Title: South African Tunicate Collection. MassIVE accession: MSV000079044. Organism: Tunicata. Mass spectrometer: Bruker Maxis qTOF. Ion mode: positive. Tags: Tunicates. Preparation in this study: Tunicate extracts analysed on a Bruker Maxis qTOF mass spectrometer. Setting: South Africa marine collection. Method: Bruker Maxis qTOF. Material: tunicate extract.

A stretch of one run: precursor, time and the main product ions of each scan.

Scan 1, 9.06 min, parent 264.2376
105.0732/41,
112.0759/34,
123.0986/45,
123.1188/51,
149.1291/55,
150.0989/39,
165.1268/48,
166.1244/39,
191.1411/31,
219.1740/38,
220.2117/44,
221.1867/45,
248.2444/32,
264.2370/100

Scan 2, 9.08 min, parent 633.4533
184.0746/10,
205.1241/7,
301.1413/13,
307.2610/10,
311.2600/7,
329.2444/8,
333.1688/9,
337.1127/18,
350.2541/8,
353.2675/16,
353.3128/8,
365.1377/8,
541.2700/7,
633.4543/100

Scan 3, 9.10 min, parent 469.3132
86.1211/7,
141.0882/7,
237.2237/26,
259.2057/19,
273.1460/8,
273.2223/7,
280.0421/7,
286.2330/7,
306.2584/7,
350.2694/9,
367.3277/6,
411.2905/7,
467.3119/9,
469.3154/100

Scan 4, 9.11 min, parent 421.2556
98.9993/5,
123.1198/7,
132.0925/5,
145.1061/6,
153.0544/7,
203.1070/7,
250.0897/9,
263.2711/9,
299.1789/7,
302.1929/8,
307.2947/10,
418.2975/7,
419.3147/10,
421.2570/100

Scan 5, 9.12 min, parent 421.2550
149.0213/10,
173.0220/11,
207.1418/6,
237.2233/5,
250.0998/7,
309.1279/6,
319.2570/7,
325.3070/6,
381.2362/8,
419.2095/9,
419.2660/21,
421.2553/100

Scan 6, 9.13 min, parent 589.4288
195.1455/8,
309.2739/8,
311.2548/8,
325.2548/12,
331.2618/8,
335.2878/11,
337.1042/23,
337.3001/12,
338.1100/8,
411.3654/14,
477.7789/8,
526.5289/8,
586.3796/10,
589.4279/100

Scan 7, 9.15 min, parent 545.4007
119.0838/10,
135.1183/7,
233.0805/10,
246.2523/6,
251.2347/13,
267.2318/9,
273.2169/9,
277.2178/8,
293.2445/14,
296.3036/12,
297.2160/7,
297.2407/7,
323.1526/7,
545.4005/100

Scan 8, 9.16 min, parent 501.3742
121.1038/5,
139.1120/4,
158.9997/3,
195.1746/4,
237.2224/5,
249.2229/14,
250.2153/6,
251.2382/100,
252.2387/22,
263.2375/4,
267.2338/3,
277.2168/3,
348.1916/3,
501.3757/22

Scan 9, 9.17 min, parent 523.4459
107.0861/5,
150.0659/7,
159.1202/5,
184.0721/6,
237.2194/7,
251.2354/6,
259.2067/6,
271.2016/12,
272.2060/12,
273.2195/100,
274.2244/14,
285.2157/7,
291.2403/7,
292.2501/5

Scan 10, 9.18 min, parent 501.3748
96.0872/5,
155.1043/7,
184.0788/7,
223.0950/5,
237.2245/4,
249.2255/9,
251.2372/85,
252.2401/16,
253.1355/4,
265.1265/4,
273.2201/11,
330.2632/4,
494.8554/4,
501.3791/100

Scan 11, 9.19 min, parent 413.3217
113.0007/13,
153.0556/17,
153.0799/6,
163.1569/6,
171.0667/18,
185.0771/7,
199.2059/8,
217.2120/6,
227.1263/10,
242.1873/6,
254.1814/6,
373.1768/6,
373.2805/6,
413.3235/100

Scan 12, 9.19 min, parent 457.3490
111.1156/3,
123.1163/3,
171.0698/5,
173.0184/5,
209.1939/7,
221.9935/5,
223.2100/4,
237.2217/6,
251.1329/4,
251.2369/7,
259.2094/3,
371.2036/3,
455.2027/5,
457.3498/100

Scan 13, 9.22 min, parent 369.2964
106.0902/6,
184.0749/4,
267.0014/4,
271.2138/4,
331.2957/3,
333.2345/4,
333.2825/5,
335.2547/3,
367.1473/3,
367.2179/7,
367.2787/3,
367.3198/4,
369.2985/100

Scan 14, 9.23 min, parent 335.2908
109.0958/16,
149.0585/18,
192.8739/16,
273.2227/13,
287.2283/13,
292.2685/12,
295.2048/19,
297.2178/12,
306.2408/16,
319.2683/13,
331.1490/17,
333.1654/100,
333.2435/26,
333.3347/22

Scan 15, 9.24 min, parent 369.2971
106.0840/5,
111.1200/4,
122.0879/3,
181.2041/4,
189.1084/4,
251.2337/5,
308.2714/3,
321.0716/4,
327.2185/3,
328.2320/4,
333.2417/6,
335.2529/6,
349.3022/3,
369.2991/100

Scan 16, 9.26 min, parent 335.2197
139.1124/4,
145.1104/3,
165.1340/4,
168.0332/6,
223.0934/6,
240.1516/3,
251.2394/8,
274.2216/5,
315.2627/3,
316.2695/3,
333.1669/31,
333.2503/8,
333.2781/16,
335.2188/100

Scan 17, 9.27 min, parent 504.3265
125.0990/5,
155.1055/4,
184.0711/4,
240.1085/4,
251.2374/100,
252.2408/26,
275.2598/4,
333.1734/5,
392.8970/4,
408.2849/4,
481.6682/5,
501.3755/5,
502.3119/12,
504.3306/19

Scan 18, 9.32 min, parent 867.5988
162.0866/9,
184.0737/20,
204.0911/7,
447.2747/6,
461.2446/10,
470.2633/6,
537.4507/8,
610.5859/12,
687.6487/6,
863.6370/10,
864.6794/7,
865.4691/5,
865.5757/5,
867.5963/100

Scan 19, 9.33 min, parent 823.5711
146.9767/4,
168.0758/8,
184.0744/82,
185.0717/4,
337.1017/4,
427.2418/4,
463.2624/8,
489.2534/9,
504.3307/5,
575.4861/4,
819.6137/7,
820.7039/10,
821.6682/19,
823.5759/100

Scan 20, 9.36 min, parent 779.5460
150.0705/6,
184.0712/38,
346.0459/6,
459.3026/4,
461.2585/5,
469.2549/7,
470.3350/6,
591.5571/7,
593.5838/5,
775.5739/5,
776.5594/5,
776.6356/5,
777.6232/6,
779.5474/100

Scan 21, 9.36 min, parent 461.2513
168.0797/12,
182.0962/12,
183.1044/18,
221.9920/10,
251.2336/22,
262.0079/10,
350.2800/11,
367.2300/11,
444.2254/75,
445.2287/31,
446.2247/100,
447.2243/32,
459.2808/23,
461.2458/33

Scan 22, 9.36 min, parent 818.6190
184.0729/100,
185.0780/9,
264.2703/9,
282.2794/21,
300.2885/10,
504.3276/17,
505.3270/16,
620.5914/12,
634.5898/12,
639.6317/9,
656.6171/21,
657.6136/14,
816.6495/10,
818.6094/19

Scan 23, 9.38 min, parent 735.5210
184.0733/61,
185.0829/8,
213.0900/5,
325.2711/8,
337.1093/7,
385.2204/5,
418.2936/10,
425.2954/7,
426.2895/5,
427.2656/5,
463.2925/5,
501.7863/6,
732.4649/5,
735.5192/100

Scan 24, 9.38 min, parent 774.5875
133.0851/8,
168.0794/15,
184.0748/100,
185.0755/6,
208.0139/9,
252.2082/7,
337.1080/6,
339.3016/10,
427.2550/7,
441.2250/7,
589.5596/9,
592.5787/6,
743.4104/7,
772.6145/7

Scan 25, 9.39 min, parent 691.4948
184.0734/61,
240.1024/7,
333.1676/13,
337.1068/9,
339.1075/9,
342.1613/8,
375.2309/8,
437.7063/7,
471.9971/9,
478.3482/8,
549.4971/10,
551.5042/8,
605.4332/8,
691.4971/100

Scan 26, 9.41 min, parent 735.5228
184.0726/46,
185.0690/6,
245.2267/4,
301.2117/4,
311.2520/5,
325.2727/5,
337.1115/3,
418.3008/4,
425.2974/4,
447.2840/4,
451.3142/4,
732.5891/7,
733.6448/4,
735.5226/100

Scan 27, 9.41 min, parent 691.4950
60.9166/4,
142.0294/4,
184.0746/37,
335.1869/3,
413.2615/3,
418.3058/3,
495.3167/5,
547.4510/4,
624.5842/4,
640.0419/4,
642.6252/3,
643.5971/3,
688.3999/3,
691.4954/100

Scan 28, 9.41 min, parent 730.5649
93.1045/12,
127.0365/10,
133.0867/10,
171.1478/13,
184.0735/100,
185.0768/15,
223.9790/11,
337.1072/16,
337.2727/8,
460.2841/11,
627.8688/10,
727.5710/8,
727.9274/8,
730.5660/51

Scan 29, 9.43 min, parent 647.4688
184.0758/7,
223.2080/3,
333.1681/7,
337.1052/20,
338.1216/7,
339.2511/3,
377.2986/5,
411.3630/4,
425.2989/4,
454.7367/5,
587.4260/4,
627.8834/5,
640.3685/5,
647.4688/100

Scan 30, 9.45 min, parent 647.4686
182.1986/4,
273.1686/4,
311.2528/3,
315.2023/4,
333.1681/3,
333.2390/3,
337.1042/18,
338.1034/5,
378.0870/4,
559.1219/4,
644.4979/3,
647.4694/100

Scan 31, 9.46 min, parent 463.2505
113.0000/12,
158.0882/10,
168.0799/8,
187.0375/10,
247.9943/9,
370.9054/7,
371.7486/8,
416.9055/8,
444.2236/100,
445.2284/21,
446.2232/64,
447.2267/27,
461.2487/18,
463.2473/20

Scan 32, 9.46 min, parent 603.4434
177.1123/4,
193.0936/4,
222.0750/5,
228.1441/5,
239.0870/3,
311.2902/5,
333.1700/6,
337.0997/5,
341.3156/5,
482.3328/3,
482.7557/4,
583.4567/4,
601.4969/4,
603.4434/100

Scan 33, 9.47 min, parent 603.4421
246.1445/3,
247.1306/9,
257.1588/4,
258.1583/4,
274.1423/8,
283.2791/4,
291.2440/4,
292.1559/7,
303.7015/4,
337.1110/4,
339.2494/3,
600.5034/4,
601.4026/3,
603.4437/100

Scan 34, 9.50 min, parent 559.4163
184.0685/5,
202.0960/4,
243.0976/3,
265.1454/4,
281.1209/4,
294.2487/4,
311.2620/6,
334.1706/3,
345.2767/4,
414.3915/4,
501.3984/4,
516.7307/4,
557.3468/3,
559.4175/100

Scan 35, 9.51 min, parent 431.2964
116.1120/14,
230.1795/13,
265.2556/14,
319.1711/14,
412.3365/10,
428.3414/10,
429.3458/27,
431.2950/100

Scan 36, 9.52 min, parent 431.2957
93.0719/27,
147.0354/19,
165.0800/18,
195.0955/21,
237.2214/25,
318.1633/47,
429.2677/33,
431.2967/100

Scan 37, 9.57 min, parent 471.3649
124.9959/4,
151.1518/4,
184.0699/5,
199.1216/4,
211.1713/3,
223.2084/3,
250.1374/4,
264.1815/4,
369.3459/4,
422.2423/4,
448.4439/4,
458.2432/11,
469.2621/6,
471.3650/100

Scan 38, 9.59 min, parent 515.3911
179.1824/4,
183.0911/2,
184.0692/2,
220.1311/3,
230.1149/3,
239.2378/4,
248.1250/3,
257.2484/5,
265.2507/3,
287.2330/4,
297.1320/2,
344.1818/3,
512.2653/2,
515.3928/100

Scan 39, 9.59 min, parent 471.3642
121.0650/5,
124.0992/3,
124.9379/3,
156.1388/3,
237.2237/3,
249.2176/4,
251.2416/2,
265.2545/3,
453.3750/2,
458.2408/7,
468.3226/2,
469.2611/4,
471.3664/100

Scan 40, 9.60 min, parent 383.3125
107.0879/5,
149.1311/5,
171.1165/9,
184.0782/5,
186.0876/6,
295.1986/5,
361.2220/6,
367.3115/4,
381.2801/11,
381.3513/10,
383.3140/100

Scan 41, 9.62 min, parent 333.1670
146.1063/7,
147.1153/7,
149.0604/21,
159.1174/6,
240.2774/5,
250.7762/6,
259.2556/6,
267.1734/6,
291.2313/5,
317.2727/6,
331.1481/6,
331.1849/10,
331.2623/15,
333.1667/100

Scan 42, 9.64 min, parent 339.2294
109.1145/4,
199.1749/3,
293.1725/3,
299.2310/3,
307.2578/3,
311.1852/4,
319.3034/3,
335.9398/3,
337.1053/100,
337.1985/12,
337.2431/2,
337.2535/5,
339.2296/76

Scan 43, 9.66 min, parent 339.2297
94.0472/3,
105.0704/2,
113.0699/3,
137.1411/3,
297.2236/2,
301.2599/3,
303.3069/4,
313.2550/3,
323.8144/3,
336.8938/2,
337.1057/100,
337.1993/7,
339.2293/88

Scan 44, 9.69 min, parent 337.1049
135.1195/5,
155.1412/5,
198.0984/5,
249.1544/5,
293.2250/4,
317.2783/4,
321.2777/5,
321.3075/6,
335.1887/8,
335.2511/13,
335.3020/5,
337.1047/100

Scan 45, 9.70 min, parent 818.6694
168.0797/13,
184.0733/100,
185.0732/10,
265.2509/9,
282.2747/12,
286.2802/10,
307.2541/8,
357.3501/9,
542.5197/9,
639.6059/9,
656.6181/26,
657.6221/22,
815.6032/10,
818.6590/11

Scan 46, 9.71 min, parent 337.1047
91.0520/4,
135.0817/6,
165.1302/3,
174.0558/4,
260.2477/3,
281.0912/4,
289.2589/5,
293.1746/3,
299.2268/5,
319.2996/4,
335.1786/5,
337.1062/100

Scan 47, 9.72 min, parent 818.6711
56.9115/8,
158.1157/7,
184.0737/100,
264.2651/9,
268.2660/9,
282.2782/9,
632.5582/11,
638.6117/10,
656.6191/27,
657.6161/15,
782.4425/7,
815.6215/16,
816.4921/11,
816.5729/7

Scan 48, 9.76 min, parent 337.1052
105.0674/3,
107.0551/5,
237.1548/4,
293.1790/4,
303.3137/5,
335.1841/5,
335.2914/5,
337.1048/100

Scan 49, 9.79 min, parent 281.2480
125.0994/8,
149.0234/23,
153.1305/5,
155.1084/22,
183.1405/4,
184.1418/7,
248.2424/6,
263.2305/8,
274.2080/6,
279.1024/5,
279.2306/6,
279.2654/27,
281.2484/100

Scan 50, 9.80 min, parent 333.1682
149.0610/10,
239.2308/8,
273.2291/8,
279.1568/9,
314.2769/6,
331.2222/11,
331.2974/7,
333.1678/100

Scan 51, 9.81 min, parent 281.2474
90.0517/19,
110.1033/19,
123.0776/19,
123.1129/19,
149.0220/34,
150.0314/13,
155.1059/13,
158.1779/19,
212.2138/18,
223.2065/23,
237.2294/20,
262.2571/46,
279.2662/63,
281.2470/100

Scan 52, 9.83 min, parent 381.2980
119.0839/3,
133.0988/5,
147.1166/4,
175.1449/4,
184.0746/7,
240.1670/5,
293.1456/4,
323.2580/3,
338.3414/4,
379.2344/5,
381.2975/100

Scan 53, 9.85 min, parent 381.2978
93.0718/4,
118.0660/4,
145.1055/4,
147.0829/4,
184.0742/3,
199.1453/2,
304.1870/4,
323.2629/2,
347.7516/3,
361.2820/5,
362.3315/3,
378.3322/3,
378.8044/3,
381.2983/100

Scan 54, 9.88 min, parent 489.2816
158.0892/10,
182.1003/21,
184.0746/10,
184.1103/14,
260.0065/8,
362.2961/8,
393.3400/9,
462.2600/8,
471.2485/11,
472.2563/100,
473.2578/29,
474.2568/67,
475.2584/23,
489.2850/21

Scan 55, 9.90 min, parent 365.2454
119.0904/3,
135.0862/3,
149.0228/17,
150.0266/3,
177.1659/2,
241.0987/3,
363.1995/4,
363.3025/2,
365.2465/100

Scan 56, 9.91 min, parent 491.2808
158.0847/16,
168.0802/12,
184.0707/12,
223.9908/12,
236.0027/14,
262.0208/15,
472.2589/83,
473.2604/45,
474.2543/100,
475.2620/49,
476.2654/15,
489.2821/56,
489.3210/20,
491.2859/35

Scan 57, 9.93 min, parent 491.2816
182.0975/15,
184.0722/12,
184.1103/11,
223.9914/15,
236.0079/11,
247.9985/12,
460.2463/11,
472.2543/83,
473.2615/36,
474.2557/100,
475.2561/52,
489.2824/29,
489.3196/17,
491.2809/27

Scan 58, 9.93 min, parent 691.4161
109.0999/8,
124.9980/9,
135.1186/9,
168.0783/8,
184.0746/100,
333.1639/19,
334.1776/8,
337.0995/10,
364.2670/11,
547.4712/15,
549.4870/20,
549.5716/7,
689.4985/8,
691.4185/78

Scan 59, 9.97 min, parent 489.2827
145.0893/11,
158.0849/14,
182.0968/18,
185.1093/9,
262.0200/10,
264.0205/9,
378.3105/9,
472.2561/97,
473.2607/26,
474.2533/100,
475.2623/20,
486.3842/12,
487.3803/16,
489.2858/22

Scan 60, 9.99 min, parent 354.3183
99.0627/10,
113.0785/11,
114.0744/10,
131.0861/12,
147.0826/17,
184.0788/10,
295.2826/15,
313.2882/40,
314.2967/13,
331.3033/100,
332.3030/39,
338.3422/11,
350.3122/10,
354.3197/48

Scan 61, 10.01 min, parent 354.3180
87.0277/8,
138.0472/8,
184.0748/8,
295.2836/15,
296.3027/7,
313.2921/44,
314.2958/18,
315.3018/12,
331.3058/100,
332.3042/27,
338.3400/10,
350.3175/11,
352.3168/8,
354.3171/38

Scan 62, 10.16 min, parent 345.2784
119.0849/7,
121.1004/8,
133.1033/9,
135.1192/6,
147.1119/10,
159.1162/12,
163.0756/16,
175.1503/18,
189.1558/6,
203.1396/6,
257.1871/6,
288.2417/8,
295.2441/9,
345.2761/100

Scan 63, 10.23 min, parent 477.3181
153.0556/4,
184.0734/5,
239.0121/3,
245.9949/3,
265.0747/3,
363.1769/2,
365.1962/3,
458.2456/4,
459.2479/4,
460.2383/4,
474.3716/3,
475.2726/5,
475.3335/3,
477.3201/100

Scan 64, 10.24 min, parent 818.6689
184.0741/100,
185.0795/11,
191.1406/5,
252.2716/9,
282.2815/8,
337.1013/6,
477.3178/15,
638.6084/7,
656.6201/21,
657.6239/16,
814.6462/6,
815.6080/7,
816.4984/5,
816.7004/6

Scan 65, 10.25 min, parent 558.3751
179.0703/13,
181.1214/15,
184.0727/11,
208.1307/9,
236.1289/13,
254.1378/8,
276.1224/20,
334.1233/8,
369.2220/8,
388.2440/12,
446.2513/17,
448.2640/17,
502.3049/9,
558.3776/100

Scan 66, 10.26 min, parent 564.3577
121.0650/32,
151.0736/40,
161.0640/52,
164.1184/33,
197.0806/67,
198.0874/54,
236.1405/32,
239.0935/42,
253.0701/41,
391.2131/38,
527.8893/33,
561.3976/100,
562.4000/51,
564.3608/84

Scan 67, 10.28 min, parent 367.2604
101.0627/8,
139.0209/12,
165.8682/8,
184.0717/15,
209.1972/8,
222.1668/8,
223.9923/5,
233.1123/8,
233.2229/8,
296.2375/8,
332.2570/8,
365.1339/80,
365.2068/8,
367.2621/100

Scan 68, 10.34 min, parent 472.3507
125.0605/15,
135.0415/8,
136.1098/8,
153.0546/56,
154.0541/8,
171.0122/6,
171.0655/100,
172.0655/9,
189.0776/6,
211.0941/6,
283.1894/6,
395.3083/6,
458.2480/9,
469.2862/6

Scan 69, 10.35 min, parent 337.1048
134.0966/2,
164.1629/4,
176.1584/4,
249.1523/5,
256.2675/13,
257.2780/4,
267.1084/3,
278.2487/4,
294.1635/6,
335.1454/2,
335.1874/4,
335.2647/3,
335.3034/10,
337.1054/100

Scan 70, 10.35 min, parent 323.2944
95.0838/10,
155.1069/19,
156.1079/7,
183.1367/20,
285.2836/8,
305.2798/4,
306.2844/6,
321.2084/4,
321.2407/8,
321.2797/6,
323.2968/100

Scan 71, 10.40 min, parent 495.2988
184.0710/9,
413.2603/12,
475.2589/8,
476.2671/5,
479.2621/9,
481.1710/7,
493.3692/6,
495.2996/100

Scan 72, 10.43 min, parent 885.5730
137.0606/3,
141.9842/4,
184.0724/10,
184.1050/3,
241.1235/3,
413.2661/28,
414.2729/6,
495.3018/100,
496.3037/21,
497.3098/6,
513.3144/4,
573.3770/3,
629.5490/4,
885.5781/8

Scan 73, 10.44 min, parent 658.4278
219.1402/5,
228.1373/10,
246.1496/15,
256.1341/4,
274.1433/13,
276.1513/4,
292.1546/9,
310.1695/7,
374.1516/5,
426.2633/7,
486.2840/11,
546.3051/9,
598.4106/7,
658.4270/100

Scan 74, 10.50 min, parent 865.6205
184.0752/6,
249.1309/6,
325.2697/6,
401.2258/6,
413.2603/5,
486.3634/6,
572.4081/7,
573.4031/13,
863.5662/10,
863.6883/13,
865.6218/100

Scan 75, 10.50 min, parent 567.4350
174.1327/23,
175.1137/44,
193.1214/29,
202.1242/50,
220.1344/22,
235.1304/24,
248.1303/70,
266.1395/100,
267.1400/22,
378.2640/45,
379.2743/23,
400.2450/24,
460.2690/21,
564.6022/21

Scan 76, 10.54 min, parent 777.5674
168.0755/12,
184.0747/100,
359.2704/6,
389.2162/6,
486.3573/22,
525.3816/6,
591.5607/7,
592.5700/9,
642.4137/6,
773.5088/6,
773.5922/6,
774.6005/7,
775.6063/6,
777.5679/100

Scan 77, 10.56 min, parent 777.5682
159.1150/7,
168.0784/17,
183.1395/6,
184.0726/100,
185.0731/10,
186.0713/9,
563.3909/6,
589.5366/8,
591.5654/17,
773.6104/6,
774.5709/7,
774.6251/10,
775.5648/10,
777.5711/71

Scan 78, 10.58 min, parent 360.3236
107.0839/9,
130.1645/6,
163.0770/5,
221.9921/4,
223.9834/4,
337.9010/4,
341.3009/7,
342.3217/8,
358.3623/7,
360.3224/100

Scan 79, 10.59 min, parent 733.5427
181.0461/9,
184.0743/37,
186.0794/7,
235.0589/6,
253.0724/10,
367.9240/6,
383.2010/6,
426.7864/6,
466.2915/5,
525.2514/6,
565.1387/6,
730.6107/6,
731.5820/8,
733.5411/100

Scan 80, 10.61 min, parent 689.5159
144.0774/5,
184.0737/25,
186.1609/5,
223.0988/6,
297.2725/6,
360.3248/10,
444.2195/6,
477.3267/8,
632.4504/9,
685.4214/5,
686.4406/15,
687.4426/8,
687.5008/6,
689.5164/100

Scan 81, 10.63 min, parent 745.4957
184.0736/100,
185.0763/10,
295.1664/18,
379.2290/13,
409.3251/12,
413.2633/23,
551.3621/13,
563.5281/11,
573.3446/11,
633.3665/10,
663.4911/10,
685.4771/24,
743.5633/13,
745.4942/69

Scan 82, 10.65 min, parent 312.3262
145.1127/8,
149.0587/7,
149.0790/8,
153.0580/8,
179.0845/8,
191.1046/11,
209.1124/13,
237.1128/20,
238.1116/5,
255.1261/10,
271.2635/47,
272.2678/12,
293.1712/6,
312.3271/100

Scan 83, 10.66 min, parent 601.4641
184.0746/6,
250.2001/7,
304.1606/9,
333.1693/5,
493.2909/8,
599.3137/8,
599.3751/7,
599.5112/8,
599.6021/7,
601.4654/100

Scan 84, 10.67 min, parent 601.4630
158.1256/6,
171.0982/6,
184.0679/5,
276.1570/6,
338.1005/4,
421.2784/6,
462.2828/7,
538.4752/8,
546.4135/8,
580.4357/4,
598.4094/4,
599.5351/4,
601.4641/100

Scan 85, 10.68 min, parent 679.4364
175.0770/9,
184.0752/18,
221.0853/9,
233.0860/11,
237.0747/9,
239.0949/11,
279.0869/13,
289.1505/10,
297.0979/9,
337.1023/12,
365.1348/10,
677.4257/48,
677.4975/100,
679.4354/47

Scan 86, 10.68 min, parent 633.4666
120.0517/8,
184.0725/5,
215.0965/7,
259.1095/7,
267.2055/6,
269.1521/10,
461.3357/5,
620.5192/5,
631.4214/12,
633.4686/100

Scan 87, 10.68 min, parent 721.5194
184.0749/55,
263.2085/9,
413.2616/11,
495.2761/22,
496.2615/11,
497.2702/10,
574.4148/12,
589.3391/10,
620.3958/11,
664.4512/10,
685.4324/14,
719.4641/29,
719.5910/14,
721.5209/100

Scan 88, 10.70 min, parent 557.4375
105.0743/5,
144.0676/6,
212.2051/5,
300.2850/4,
399.3108/11,
543.4580/3,
555.3713/5,
557.4387/100

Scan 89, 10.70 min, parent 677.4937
184.0740/9,
193.0845/14,
223.0946/6,
233.0813/8,
237.0742/7,
239.0930/11,
279.0821/6,
289.1434/6,
293.1767/6,
337.1023/7,
536.4725/5,
674.4597/9,
675.4550/9,
677.4947/100

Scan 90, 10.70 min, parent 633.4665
184.0774/4,
200.1075/7,
241.0769/5,
381.1884/6,
385.2336/4,
421.2388/4,
464.6884/5,
519.2849/5,
521.3032/4,
616.3446/5,
620.6427/8,
631.3970/9,
631.4887/4,
633.4672/100

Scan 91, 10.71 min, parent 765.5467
184.0749/85,
221.0860/7,
265.1043/18,
288.1635/6,
429.2517/6,
578.5533/10,
579.5599/7,
663.4456/8,
761.5031/7,
761.5853/10,
762.4962/9,
762.5877/12,
763.5874/15,
765.5484/100
